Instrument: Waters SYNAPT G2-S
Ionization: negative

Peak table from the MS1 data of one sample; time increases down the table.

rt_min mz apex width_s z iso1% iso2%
6.26 564.239 7.6e2 8 - - -
6.26 1106.551 5.5e2 7 - - -
6.26 447.129 4.8e2 15 - - -
6.26 321.086 4.7e2 6 - - -
6.27 436.223 1.7e3 13 1 30 -
6.27 714.312 1.3e3 5 - - -
6.27 543.264 1.2e3 8 1 48 -
6.27 689.311 1.2e3 7 - - -
6.27 508.238 7.3e2 11 - - -
6.27 426.196 6.6e2 3 - - -
6.27 485.268 4.6e2 4 - - -
6.29 377.071 2.1e3 7 1 25 -
6.29 577.304 1.8e3 5 - - -
6.29 276.060 1.6e3 4 - - -
6.29 619.313 1.0e3 6 - - -
6.29 420.124 9.1e2 5 - - -
6.29 571.308 7.6e2 8 - - -
6.29 406.118 6.8e2 4 - - -
6.29 495.223 4.5e2 12 - - -
6.31 187.098 4.8e3 4 - - -
6.31 612.282 3.8e3 4 1 31 -
6.31 531.258 3.2e3 5 - - -
6.31 277.066 1.4e3 3 - - -
6.31 125.097 1.2e3 5 - - -
6.31 596.249 1.1e3 9 - - -
6.31 688.299 1.1e3 8 - - -
6.31 277.156 1.1e3 4 - - -
6.31 658.327 9.8e2 4 - - -
6.31 414.212 8.9e2 14 - - -
6.31 357.214 8.7e2 8 - - -
6.31 556.299 8.6e2 5 1 54 -
6.31 559.231 4.9e2 9 - - -
6.32 578.240 2.1e3 7 1 40 -
6.32 648.242 1.3e3 4 - - -
6.32 414.237 8.0e2 6 - - -
6.32 354.138 7.6e2 6 - - -
6.32 599.241 5.8e2 17 - - -
6.32 383.044 5.7e2 5 - - -
6.32 510.291 5.7e2 10 - - -
6.32 639.348 5.0e2 5 - - -
6.34 718.245 4.8e3 5 1 32 -
6.34 1187.530 3.3e3 11 - - -
6.34 786.233 1.7e3 6 1 43 -
6.34 574.241 1.4e3 8 - - -
6.34 352.123 1.3e3 3 - - -
6.34 645.244 1.2e3 4 - - -
6.34 697.387 1.1e3 5 - - -
6.34 627.300 7.6e2 11 - - -
6.34 854.221 7.1e2 8 - - -
6.34 449.202 6.9e2 5 - - -
6.34 784.493 4.9e2 6 - - -
6.39 1047.524 4.1e3 5 - - -
6.39 644.241 3.3e3 13 - - -
6.39 542.279 3.0e3 8 1 45 27
6.39 598.238 2.5e3 9 - - -
6.39 1121.547 2.1e3 8 - - -
6.39 1025.542 1.5e3 6 - - -
6.39 1113.526 1.5e3 7 - - -
6.39 644.311 9.8e2 3 - - -
6.39 1083.491 8.4e2 8 1 54 -
6.39 614.349 7.4e2 4 - - -
6.39 1115.530 7.2e2 9 - - -
6.39 568.204 6.0e2 12 - - -
6.41 517.213 3.7e3 8 - - -
6.44 513.770 7.8e2 7 - - -
6.44 513.756 5.4e2 12 3 79 -
6.44 126.631 4.6e2 7 - - -
6.44 513.792 4.6e2 9 - - -
6.44 513.665 4.5e2 11 3 136 -
6.46 513.804 5.6e2 11 - - -
6.47 500.268 4.5e3 4 1 40 -
6.47 526.244 1.3e3 5 1 48 -
6.47 1182.518 4.5e2 9 - - -
6.49 572.242 2.5e3 15 - - -
6.49 547.293 1.8e3 13 - - -
6.49 786.231 1.7e3 4 - - -
6.49 626.297 1.7e3 12 - - -
6.49 712.228 1.6e3 13 - - -
6.49 854.221 6.9e2 3 - - -
6.51 1065.530 1.4e3 5 1 60 -
6.51 612.193 1.0e3 10 1 30 -
6.51 598.265 6.4e2 5 - - -
6.51 1111.509 5.8e2 4 - - -
6.51 513.028 5.7e2 8 - - -
6.51 431.232 5.5e2 6 - - -
6.51 513.057 5.1e2 9 2 87 -
6.51 512.790 4.7e2 7 - - -
6.52 513.308 3.0e3 9 - - -
6.52 513.332 2.2e3 7 - - -
6.52 1183.498 2.1e3 5 1 79 70
6.52 642.226 2.0e3 10 1 32 -
6.52 513.178 1.8e3 5 - - -
6.52 676.336 1.7e3 6 1 42 -
6.52 513.242 1.6e3 9 - - -
6.52 1063.498 1.3e3 4 1 69 -
6.52 624.281 1.1e3 10 1 40 -
6.52 534.250 9.6e2 10 - - -
6.52 513.437 9.2e2 9 - - -
6.52 572.227 9.1e2 8 - - -
6.52 597.245 7.5e2 6 - - -
6.52 571.231 7.2e2 10 - - -
6.52 513.147 7.1e2 8 3 107 -
6.52 512.882 7.1e2 11 - - -
6.52 512.992 6.0e2 6 - - -
6.52 1109.494 5.7e2 8 - - -
6.52 514.409 4.7e2 11 - - -
6.54 716.230 4.5e3 10 1 30 -
6.54 513.305 3.4e3 10 - - -
6.54 513.231 2.0e3 9 - - -
6.54 596.224 1.8e3 6 1 28 -
6.54 513.427 1.3e3 6 - - -
6.54 513.218 1.3e3 7 - - -
6.54 532.285 1.1e3 5 - - -
6.54 664.209 8.6e2 9 - - -
6.54 513.455 7.9e2 5 - - -
6.54 513.132 7.7e2 7 - - -
6.54 583.250 7.6e2 7 - - -
6.54 680.179 5.3e2 7 - - -
6.54 513.580 4.9e2 5 - - -
6.56 494.257 4.1e3 4 - - -
6.56 482.258 1.9e3 4 - - -
6.56 513.188 9.8e2 9 - - -
6.56 852.203 9.7e2 10 1 36 -
6.56 597.222 6.7e2 7 - - -
6.56 550.215 6.3e2 5 - - -
6.56 732.195 5.9e2 9 - - -
6.56 513.537 4.4e2 4 - - -
6.58 1036.564 1.1e3 5 - - -
6.59 536.266 2.4e3 10 1 26 -
6.59 628.246 5.5e2 9 - - -
6.59 920.190 5.5e2 9 - - -
6.62 570.324 4.8e3 5 - - -
6.62 784.216 2.4e3 10 1 40 -
6.62 528.264 1.8e3 5 - - -
6.62 570.227 1.7e3 10 - - -
6.62 710.213 1.2e3 10 1 35 -
6.62 572.328 7.9e2 7 - - -
6.62 423.275 5.1e2 8 - - -
6.62 411.201 5.0e2 10 - - -
6.62 846.187 4.5e2 7 - - -
6.64 1051.555 3.3e3 5 - - -
6.64 439.187 1.6e3 9 - - -
6.64 615.278 1.2e3 6 - - -
6.64 646.321 8.3e2 5 - - -
6.64 518.283 8.3e2 10 - - -
6.64 333.171 6.7e2 9 - - -
6.64 529.277 5.3e2 8 - - -
6.66 733.329 1.9e3 3 - - -
6.66 719.247 9.9e2 8 - - -
6.66 622.316 7.2e2 6 - - -
6.66 578.240 5.6e2 10 - - -
6.66 515.245 4.7e2 4 - - -
6.67 631.311 2.6e3 3 1 31 -
6.67 611.327 1.3e3 8 2 44 -
6.67 389.217 7.8e2 5 - - -
6.67 542.279 6.9e2 8 - - -
6.67 929.450 6.6e2 4 - - -
6.67 397.244 5.3e2 12 - - -
6.69 528.300 3.5e3 5 1 28 -
6.69 112.986 2.4e3 11 - - -
6.69 328.080 1.5e3 4 - - -
6.69 316.947 1.2e3 11 - - -
6.69 130.966 1.1e3 15 - - -
6.69 545.278 1.1e3 14 - - -
6.69 242.943 1.1e3 9 - - -
6.69 501.277 9.5e2 4 - - -
6.69 530.262 9.1e2 4 - - -
6.69 509.274 8.0e2 5 - - -
6.69 383.164 7.4e2 8 - - -
6.69 500.301 6.3e2 5 - - -
6.69 776.400 5.6e2 5 - - -
6.69 387.202 5.5e2 9 - - -
6.69 508.238 5.3e2 4 - - -
6.69 452.922 5.0e2 13 - - -
6.69 310.929 4.6e2 12 - - -
6.71 174.956 2.7e3 16 - - -
6.71 435.199 1.8e3 3 - - -
6.71 248.960 1.6e3 14 - - -
6.71 487.237 1.4e3 4 1 24 -
6.71 531.263 1.0e3 10 - - -
6.71 171.103 7.2e2 8 - - -
6.71 524.271 6.3e2 11 - - -
6.71 384.936 6.1e2 11 - - -
6.71 533.279 5.7e2 5 - - -
6.72 632.249 1.8e3 5 - - -
6.72 526.284 1.8e3 5 1 34 -
6.72 534.250 1.6e3 5 1 28 -
6.72 557.330 1.5e3 5 - - -
6.72 700.235 1.1e3 7 - - -
6.72 1033.528 5.3e2 5 - - -
6.72 378.918 5.0e2 12 - - -
6.72 146.962 5.0e2 13 - - -
6.74 557.289 2.9e3 5 1 37 -
6.74 562.245 1.9e3 4 1 33 -
6.74 693.308 1.6e3 7 - - -
6.74 528.265 1.4e3 4 1 36 -
6.74 134.062 7.9e2 4 - - -
6.74 180.973 7.5e2 15 - - -
6.74 509.149 6.9e2 6 - - -
6.74 567.261 6.7e2 6 - - -
